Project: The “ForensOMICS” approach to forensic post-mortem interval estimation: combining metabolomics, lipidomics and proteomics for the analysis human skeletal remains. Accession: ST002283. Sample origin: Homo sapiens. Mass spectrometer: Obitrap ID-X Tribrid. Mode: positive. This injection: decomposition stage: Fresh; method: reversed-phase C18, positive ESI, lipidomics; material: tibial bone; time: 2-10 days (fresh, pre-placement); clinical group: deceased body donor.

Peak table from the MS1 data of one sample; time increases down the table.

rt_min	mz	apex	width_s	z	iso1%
2.28	732.548	1.0e6	13	-	-
2.28	534.388	8.5e5	8	-	-
2.31	612.763	8.5e5	10	3	56
2.32	458.349	8.3e5	5	1	27
2.32	627.438	7.2e5	14	3	63
2.35	502.318	3.5e6	5	1	29
2.35	600.470	3.2e6	7	1	31
2.35	644.496	2.3e6	10	1	33
2.35	788.611	1.9e6	7	1	55
2.35	746.564	1.7e6	9	-	-
2.35	887.611	1.6e6	4	2	91
2.35	507.273	1.6e6	4	1	42
2.35	901.626	1.5e6	8	-	-
2.35	583.077	1.5e6	7	3	85
2.35	860.668	1.4e6	15	1	44
2.35	790.590	1.3e6	12	-	-
2.35	920.690	1.2e6	9	-	-
2.35	597.753	1.2e6	7	3	78
2.35	772.616	1.1e6	12	-	-
2.35	1037.776	1.0e6	9	-	-
2.35	687.434	9.8e5	7	-	-
2.35	463.133	9.3e5	5	1	45
2.35	834.616	8.7e5	16	-	-
2.35	622.441	8.2e5	9	-	-
2.35	371.103	8.2e5	5	-	-
2.35	709.447	7.9e5	6	-	-
2.36	556.443	2.9e6	9	1	34
2.36	658.512	2.8e6	12	1	27
2.36	508.190	1.9e6	4	1	47
2.36	1124.826	1.8e6	9	-	-
2.36	865.598	1.6e6	7	2	77
2.36	568.736	1.3e6	7	-	-
2.36	846.653	1.0e6	4	1	48
2.36	949.724	1.0e6	12	-	-
2.36	612.428	8.5e5	7	-	-
2.36	1184.846	8.3e5	7	1	100
2.36	923.640	8.0e5	5	-	-
2.36	1140.820	7.8e5	13	-	-
2.36	1169.855	7.7e5	9	-	-
2.36	909.625	7.3e5	5	2	138
2.39	553.726	1.6e6	9	3	94
2.40	568.402	1.2e6	10	-	-
2.41	799.559	3.2e6	10	2	89
2.41	512.417	2.8e6	10	1	27
2.41	821.572	2.5e6	11	2	92
2.41	843.585	1.9e6	10	2	99
2.41	904.694	1.8e6	12	1	53
2.41	1052.768	1.0e6	9	-	-
2.41	399.360	6.9e5	6	-	-
2.42	778.549	1.8e6	8	-	-
2.42	539.051	1.7e6	10	3	69
2.42	544.339	1.1e6	7	1	28
2.42	1125.829	1.0e6	9	-	-
2.44	777.545	3.9e6	7	2	88
2.44	757.037	7.7e5	7	-	-
2.44	569.071	6.8e5	9	-	-
2.44	756.535	2.4e6	7	1	14
2.44	483.378	1.2e6	42	-	-
2.44	524.710	1.1e6	11	-	-
2.44	779.050	7.2e5	9	-	-
2.46	509.700	8.7e5	7	3	90
2.47	468.391	2.4e6	9	1	26
2.47	352.322	1.5e6	6	1	26
2.47	402.359	1.2e6	5	-	-
2.54	480.346	2.6e6	6	1	25
2.54	713.011	1.1e6	6	-	-
2.55	456.231	1.8e6	6	-	-
2.55	411.173	1.2e6	6	1	29
2.55	380.339	7.0e5	8	-	-
2.58	510.357	1.7e6	7	1	27
2.58	363.312	7.6e5	8	-	-
2.58	420.333	9.5e5	4	1	21
2.58	1037.776	9.2e5	3	-	-
2.58	680.808	7.1e5	6	-	-
2.61	371.103	1.0e6	5	1	34
2.62	665.798	7.0e5	7	3	140
2.62	554.177	6.8e5	6	1	58
2.63	496.341	3.7e6	2	-	-
2.63	582.208	1.6e6	5	1	49
2.63	1168.852	1.5e6	4	1	71
2.63	1081.803	1.1e6	3	-	-
2.63	636.448	1.1e6	11	-	-
2.63	865.598	1.0e6	3	-	-
2.63	1185.850	1.0e6	4	-	-
2.63	709.447	9.6e5	2	2	74
2.63	651.123	9.1e5	5	3	84
2.63	665.421	8.9e5	2	-	-
2.63	659.515	8.7e5	3	-	-
2.63	687.482	8.2e5	15	-	-
2.63	672.527	8.0e5	2	1	29
2.63	753.473	7.9e5	3	-	-
2.63	537.678	7.6e5	7	3	85
2.63	364.343	7.3e5	4	-	-
2.63	698.522	7.2e5	6	-	-
2.63	731.962	7.1e5	3	-	-
2.63	797.499	7.1e5	6	-	-
2.63	967.665	7.0e5	5	2	99
2.63	680.475	6.9e5	9	-	-
2.63	688.486	6.6e5	6	-	-
2.64	945.654	8.1e5	7	2	108
2.66	546.401	2.2e6	6	1	38
2.66	1184.846	1.6e6	4	-	-
2.66	1141.824	1.1e6	7	-	-
2.66	636.782	1.1e6	10	-	-
2.66	518.370	1.0e6	6	-	-
2.70	360.312	2.8e6	6	1	24
2.70	621.772	1.4e6	10	3	97
2.71	607.431	1.6e6	8	3	60
2.71	1140.820	1.4e6	7	-	-
2.71	580.431	1.3e6	9	-	-
2.71	1097.798	9.5e5	6	1	35
2.72	924.142	1.1e6	6	-	-
2.75	857.600	3.6e6	5	2	107
2.75	577.745	3.2e6	5	3	86
2.75	592.421	2.5e6	6	3	86
2.75	879.613	2.4e6	8	2	112
2.75	901.627	1.8e6	8	2	95
2.75	1096.794	1.6e6	3	-	-
2.75	607.096	1.6e6	8	1	25
2.75	558.418	1.5e6	7	-	-
2.75	584.474	1.0e6	3	1	26
2.75	753.473	8.6e5	2	-	-
2.75	924.643	7.6e5	3	-	-
2.75	708.542	6.5e5	20	-	-
2.76	513.388	4.3e6	8	1	18
2.76	563.070	2.6e6	9	-	-
2.76	1008.741	2.1e6	8	1	57
2.76	1052.768	1.9e6	4	1	76
2.76	422.386	8.3e5	6	-	-
2.76	837.092	7.1e5	12	-	-
2.80	563.404	2.4e6	11	3	61
2.80	546.354	2.2e6	5	1	35
2.81	513.890	2.6e6	6	1	12
2.81	550.388	1.4e6	7	1	31
2.81	358.369	1.4e6	5	1	27
2.81	540.448	1.0e6	10	-	-
2.81	354.338	8.5e5	6	-	-
2.84	553.726	1.0e6	4	-	-
2.85	920.689	3.7e6	5	1	55
2.85	548.395	3.6e6	9	3	66
2.85	964.716	2.9e6	6	1	62
2.85	519.044	2.1e6	7	3	91
2.85	1080.799	1.7e6	6	-	-
2.85	1124.826	1.6e6	6	-	-
2.85	843.586	1.5e6	6	2	71
2.85	923.639	1.3e6	3	-	-
2.85	1169.856	1.2e6	3	1	28
2.85	772.616	1.1e6	6	-	-
2.85	865.598	1.0e6	6	-	-
2.85	732.549	9.7e5	4	-	-
2.85	753.473	9.3e5	3	1	27
2.85	687.434	8.1e5	4	2	77
2.85	728.590	8.0e5	3	1	39
2.85	817.646	7.9e5	5	-	-
2.85	545.454	7.3e5	3	-	-
2.85	735.025	7.2e5	5	-	-
2.85	665.421	7.2e5	9	1	54
2.85	775.487	7.1e5	7	1	47
2.85	888.112	6.5e5	8	2	86
2.86	491.376	2.8e6	7	2	45
2.86	533.719	2.8e6	7	3	87
2.86	702.538	1.9e6	6	1	33
2.86	469.362	1.8e6	5	2	72
2.86	430.391	1.4e6	3	1	27
2.86	756.535	1.3e6	6	-	-
2.86	496.422	1.1e6	5	-	-
2.86	688.522	1.0e6	6	-	-
2.86	452.396	1.0e6	9	-	-
2.86	615.489	9.7e5	6	-	-
2.86	571.465	9.2e5	7	1	31
2.86	800.562	8.9e5	3	-	-
2.86	378.359	8.9e5	5	-	-
2.86	422.386	8.4e5	5	-	-
2.86	527.436	8.2e5	6	-	-
2.86	510.438	8.2e5	5	-	-
2.86	834.614	7.3e5	11	-	-
2.86	607.765	6.7e5	5	-	-
2.87	528.428	8.4e5	6	-	-
2.87	523.002	7.6e5	5	3	63
2.87	369.385	7.5e5	3	-	-
2.90	482.326	9.0e5	5	-	-
2.91	876.662	3.4e6	6	1	46
2.91	749.040	2.5e6	7	-	-
2.91	761.551	8.4e5	7	2	65
2.97	431.385	1.3e6	6	1	25
3.00	371.103	7.5e5	5	-	-
3.01	628.196	2.0e6	4	1	50
3.01	539.386	8.7e5	4	-	-
3.02	788.610	3.3e6	3	1	32
3.02	778.047	2.8e6	3	-	-
3.02	656.227	2.6e6	3	1	57
3.02	556.443	2.4e6	3	-	-
3.02	832.636	2.3e6	8	1	53
3.02	727.027	2.0e6	10	-	-
3.02	756.535	1.8e6	3	-	-
3.02	498.278	1.7e6	4	1	25
3.02	695.512	1.6e6	3	2	61
3.02	673.500	1.6e6	3	2	44
3.02	843.585	1.5e6	3	-	-
3.02	816.642	1.4e6	4	-	-
3.02	694.563	1.3e6	3	1	42
3.02	710.558	1.2e6	13	1	50
3.02	466.412	1.2e6	3	-	-
3.02	793.065	1.2e6	2	-	-
3.02	496.422	1.1e6	3	1	30
3.02	408.370	9.9e5	3	-	-
3.02	865.597	9.4e5	3	-	-
3.02	610.469	9.3e5	3	-	-
3.02	1169.855	9.2e5	3	-	-
3.02	731.460	8.9e5	3	-	-
3.02	815.079	8.7e5	3	-	-
3.02	728.590	8.7e5	5	1	44
3.02	668.985	8.5e5	3	-	-
3.02	453.220	8.1e5	8	1	27
3.02	717.525	7.3e5	7	2	90
3.02	671.489	7.2e5	3	-	-
3.02	628.501	7.1e5	3	-	-
3.02	713.575	7.1e5	4	-	-
3.02	597.752	7.1e5	11	-	-
3.02	945.653	7.1e5	2	-	-
3.02	520.334	7.1e5	3	-	-
3.02	872.645	7.1e5	3	1	47
3.02	1184.846	7.0e5	3	-	-
3.02	740.533	6.5e5	16	-	-
3.02	820.598	6.5e5	6	-	-
3.03	367.334	6.6e5	6	-	-
3.07	510.393	3.3e6	6	1	30
3.07	744.585	2.6e6	4	1	46
3.07	949.724	1.4e6	2	-	-
3.07	888.113	1.1e6	2	-	-
3.07	536.406	7.2e5	10	-	-
3.07	651.485	7.1e5	8	1	35
3.07	775.988	6.9e5	6	-	-
3.13	700.559	1.3e6	7	1	51
3.14	495.368	8.3e5	5	-	-
3.14	518.442	7.9e5	5	-	-
3.14	629.471	7.4e5	7	2	39
3.14	672.493	6.6e5	17	-	-
3.15	518.406	1.9e6	6	1	30
3.15	546.437	1.4e6	6	1	38
3.15	523.362	1.1e6	5	-	-
3.18	1168.851	4.3e6	6	1	61
3.18	521.383	8.3e5	8	-	-
3.19	549.377	1.0e6	8	-	-
3.20	544.422	3.4e6	9	-	-
3.20	572.454	1.8e6	9	1	47
3.20	544.458	1.8e6	4	1	33
3.20	656.532	1.7e6	6	-	-
3.20	452.521	1.5e6	5	1	41
3.20	865.597	1.3e6	4	-	-
3.20	636.448	1.0e6	3	-	-
3.20	698.593	9.1e5	7	1	54
3.20	607.459	8.5e5	2	-	-
3.20	481.390	7.3e5	3	-	-
3.20	569.070	7.1e5	3	-	-
3.20	624.958	7.0e5	3	-	-
3.20	754.547	6.6e5	15	-	-
3.20	599.381	6.5e5	7	-	-
3.21	509.385	9.9e5	6	-	-
3.23	545.425	8.7e5	11	-	-
3.24	572.433	2.7e6	6	-	-
3.25	516.427	9.3e5	12	1	36
3.25	1129.781	7.4e5	8	-	-
3.25	728.532	7.4e5	15	-	-
3.29	1085.755	1.2e6	3	1	47
3.29	627.104	7.3e5	4	-	-
3.29	531.388	7.1e5	8	-	-
3.29	575.414	6.8e5	6	-	-
3.31	680.511	7.6e5	12	-	-
3.31	663.482	7.2e5	5	-	-
3.32	835.587	4.1e6	4	1	45
3.32	614.485	3.9e6	4	-	-
3.32	526.433	3.7e6	17	-	-
3.32	857.600	3.3e6	3	2	93
3.32	691.513	3.2e6	6	1	51
3.32	658.513	3.0e6	3	1	30
3.32	660.542	2.9e6	9	1	46
3.32	799.559	2.7e6	6	2	94
3.32	821.572	2.5e6	3	2	76
3.32	814.577	2.3e6	4	-	-
3.32	688.572	2.2e6	9	1	39
3.32	746.564	2.2e6	4	-	-
3.32	665.498	2.1e6	9	1	49
3.32	688.500	2.1e6	4	-	-
3.32	600.470	2.1e6	4	-	-
3.32	964.714	1.9e6	4	1	57
3.32	920.687	1.9e6	4	-	-
3.32	879.613	1.9e6	4	2	114
3.32	712.573	1.8e6	5	-	-
3.32	876.662	1.8e6	3	-	-
3.32	843.588	1.8e6	3	2	88
3.32	901.627	1.8e6	3	2	103
3.32	790.590	1.7e6	4	-	-
3.32	949.722	1.6e6	4	-	-
3.32	1052.766	1.6e6	4	1	64
3.32	778.549	1.6e6	4	-	-
3.32	1096.794	1.5e6	4	1	62
3.32	834.614	1.5e6	5	-	-
3.32	861.671	1.4e6	3	-	-
3.32	887.612	1.4e6	3	-	-
3.32	1009.743	1.3e6	3	1	88
3.32	849.606	1.3e6	4	1	54
3.32	714.553	1.3e6	7	1	37
3.32	772.616	1.2e6	5	-	-
3.32	716.530	1.2e6	5	1	64
3.32	923.639	1.1e6	2	2	147
3.32	612.506	1.1e6	7	-	-
3.32	1184.846	1.1e6	5	1	67
3.32	542.443	1.1e6	6	1	35
3.32	995.758	1.1e6	5	1	86
3.32	1020.770	1.1e6	3	-	-
3.32	836.626	1.1e6	6	1	49
3.32	882.667	1.1e6	14	1	52
3.32	682.527	1.1e6	15	1	42
3.32	728.590	1.1e6	2	-	-
3.32	568.480	1.0e6	7	-	-
3.32	732.548	1.0e6	4	-	-
3.32	688.533	9.8e5	4	-	-
3.32	999.711	9.6e5	5	-	-
3.32	540.448	9.6e5	3	-	-
3.32	753.474	9.5e5	5	2	100
3.32	666.533	9.3e5	4	-	-
3.32	945.655	9.3e5	5	-	-
3.32	1001.728	9.3e5	5	-	-
3.32	776.574	8.8e5	4	-	-
3.32	880.653	8.6e5	6	1	43
3.32	1141.823	8.6e5	4	-	-
3.32	978.760	8.4e5	4	1	52
3.32	693.456	8.3e5	4	-	-
3.32	703.543	8.2e5	4	-	-
3.32	628.465	8.1e5	5	-	-
3.32	584.438	8.1e5	2	-	-
3.32	1041.727	8.1e5	4	1	70
3.32	810.610	8.0e5	4	-	-
3.32	815.079	7.9e5	9	-	-
3.32	819.512	7.8e5	4	-	-
3.32	797.499	7.8e5	3	2	97
3.32	855.639	7.8e5	15	-	-
3.32	675.518	7.8e5	3	-	-
3.32	709.949	7.6e5	3	-	-
3.32	713.011	7.6e5	5	-	-
3.32	513.420	7.6e5	5	-	-
3.32	687.524	7.5e5	2	-	-
3.32	1023.790	7.3e5	4	1	64
3.32	983.718	7.2e5	5	1	96
3.32	757.038	7.2e5	4	-	-
3.32	989.685	7.2e5	7	2	103
3.32	540.412	7.1e5	5	-	-
3.32	691.477	7.0e5	4	-	-
3.32	782.579	7.0e5	5	1	37
3.32	670.562	6.9e5	4	-	-
3.32	643.909	6.9e5	11	-	-
3.32	672.503	6.8e5	6	-	-
3.32	1018.754	6.7e5	19	-	-
3.32	868.651	6.6e5	3	1	62
3.32	859.592	6.6e5	13	-	-
3.39	714.516	1.5e6	7	1	60
3.40	530.443	2.9e6	8	1	34
3.40	715.592	1.5e6	6	-	-
3.40	684.542	1.5e6	9	-	-
3.40	696.578	1.4e6	13	1	41
3.40	1096.794	1.4e6	2	-	-
3.40	502.412	1.3e6	7	1	28
3.40	686.521	1.3e6	14	-	-
3.40	997.699	1.2e6	3	1	52
3.40	950.727	1.1e6	10	-	-
3.40	1140.820	1.0e6	3	-	-
3.40	507.367	9.0e5	10	1	54
3.40	742.548	9.0e5	8	-	-
3.40	866.099	8.9e5	3	2	69
3.40	709.447	8.6e5	9	-	-
3.40	1053.771	7.8e5	3	-	-
3.40	467.375	7.7e5	7	-	-
3.40	633.510	7.3e5	8	1	57
3.40	463.380	7.2e5	7	-	-
3.44	556.458	3.6e6	10	1	37
3.44	483.378	3.4e6	8	2	61
3.44	714.589	3.0e6	7	-	-
3.44	687.561	2.9e6	6	-	-
3.44	534.387	1.3e6	8	-	-
3.44	533.383	1.3e6	11	-	-
3.44	636.448	1.2e6	5	-	-
3.44	524.453	1.1e6	4	-	-
3.44	493.390	1.1e6	10	1	30
3.44	687.433	1.0e6	3	-	-
3.44	601.471	7.7e5	5	-	-
3.44	665.922	7.6e5	3	-	-
3.44	629.471	7.5e5	7	-	-
3.44	567.028	7.5e5	3	-	-
3.44	584.475	7.4e5	10	-	-
3.44	910.126	6.9e5	15	-	-
3.44	526.396	6.7e5	5	-	-
3.44	672.492	6.5e5	5	-	-
3.45	528.427	2.0e6	10	-	-
3.46	583.077	7.8e5	15	3	115
3.46	666.132	6.7e5	5	-	-
3.48	842.636	8.6e5	9	-	-
3.48	529.430	8.2e5	10	-	-
3.48	953.671	7.5e5	7	-	-
3.52	712.538	8.2e5	11	-	-
